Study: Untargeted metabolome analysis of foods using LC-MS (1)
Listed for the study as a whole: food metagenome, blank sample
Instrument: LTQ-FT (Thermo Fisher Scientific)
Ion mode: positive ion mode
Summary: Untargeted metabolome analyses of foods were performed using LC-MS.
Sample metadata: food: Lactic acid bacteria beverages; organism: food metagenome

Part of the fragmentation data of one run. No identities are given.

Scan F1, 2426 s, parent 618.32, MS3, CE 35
strong (>30%): 600.446 421.151 488.919 601.269 590.444 409.995
medium (5-30%): 422.368 471.600 292.038 548.933 547.979 599.161 573.736 438.231 355.327 528.534 574.486 437.041 472.315 531.437 443.120 572.334

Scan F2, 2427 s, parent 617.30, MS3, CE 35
strong (>30%): 600.279 437.143 589.390 421.271 599.366 471.164 488.354 292.209 443.130
medium (5-30%): 409.280 572.248 419.153 391.200 582.209 548.360 308.136 263.030 404.316 573.341 425.975 355.306 258.153

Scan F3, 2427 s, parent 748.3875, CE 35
strong (>30%): 617.290 421.180 328.237 730.401 457.353
medium (5-30%): 731.470 292.199 439.376 713.483 599.328 589.419 404.255
weak (<5%): 518.274 600.282 437.149

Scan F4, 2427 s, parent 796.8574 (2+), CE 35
strong (>30%): 1043.469 550.332
medium (5-30%): 971.535 1156.670 622.231 532.267 832.516 1025.508 761.326 1026.682 522.350
weak (<5%): 419.211 1358.668 779.084 1271.558 1023.344 723.522 437.302

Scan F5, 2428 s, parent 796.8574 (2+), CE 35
strong (>30%): 1043.453 550.235
medium (5-30%): 622.362 971.435 1156.591 532.177 1044.547 761.305 832.445 1026.552 419.111 1358.541
weak (<5%): 1025.572 1271.609 723.464 522.290 551.346 779.189 504.139 1445.620

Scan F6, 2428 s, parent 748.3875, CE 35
strong (>30%): 617.313 421.179 618.347 328.251 731.437 457.214 730.352
medium (5-30%): 329.219 458.340 422.243 732.407 292.147 600.263 714.432 713.344 404.302 439.216 293.010 440.266 599.237 275.249
weak (<5%): 518.308

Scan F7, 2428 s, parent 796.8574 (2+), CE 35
strong (>30%): 1043.520 550.218 1044.541
medium (5-30%): 971.493 622.361 1156.508 532.183 761.287 551.234 832.408 1025.564 1026.548 1157.704 419.097 972.469 779.202 533.286 437.205 833.436
weak (<5%): 723.653 522.339 1359.606

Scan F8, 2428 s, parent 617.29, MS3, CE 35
strong (>30%): 437.088 421.121 599.303 600.299 488.267 589.492 471.158 292.069 572.359
medium (5-30%): 418.994 409.194 391.109 582.225 360.144 308.029 573.344 442.870 240.984 258.211 527.386 310.234 280.004

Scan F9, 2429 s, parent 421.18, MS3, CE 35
strong (>30%): 292.059 404.268
medium (5-30%): 393.136 403.352 275.228 180.998 274.612 258.078 320.326 376.240 386.269
weak (<5%): 326.015

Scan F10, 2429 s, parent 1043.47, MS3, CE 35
strong (>30%): 832.473
medium (5-30%): 1025.549 1026.604 809.667 660.391 814.479 605.203 792.396 695.463 1007.550 879.369 1008.618 581.283
weak (<5%): 815.579 896.521 484.275 422.530 650.337 566.316 990.600 735.536 778.589

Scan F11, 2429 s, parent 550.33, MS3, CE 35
strong (>30%): 532.210
medium (5-30%): 419.147 514.256 522.385 437.274 350.140 504.102
weak (<5%): 332.222 447.368 487.149

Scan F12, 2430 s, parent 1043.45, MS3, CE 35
strong (>30%): 832.467
medium (5-30%): 1026.674 1025.487 792.431 660.474 861.630 879.703 814.417 622.212 774.465
weak (<5%): 809.499 604.386 678.420 815.568 695.550 896.635 631.215 991.172 677.217 791.560 775.490 946.543
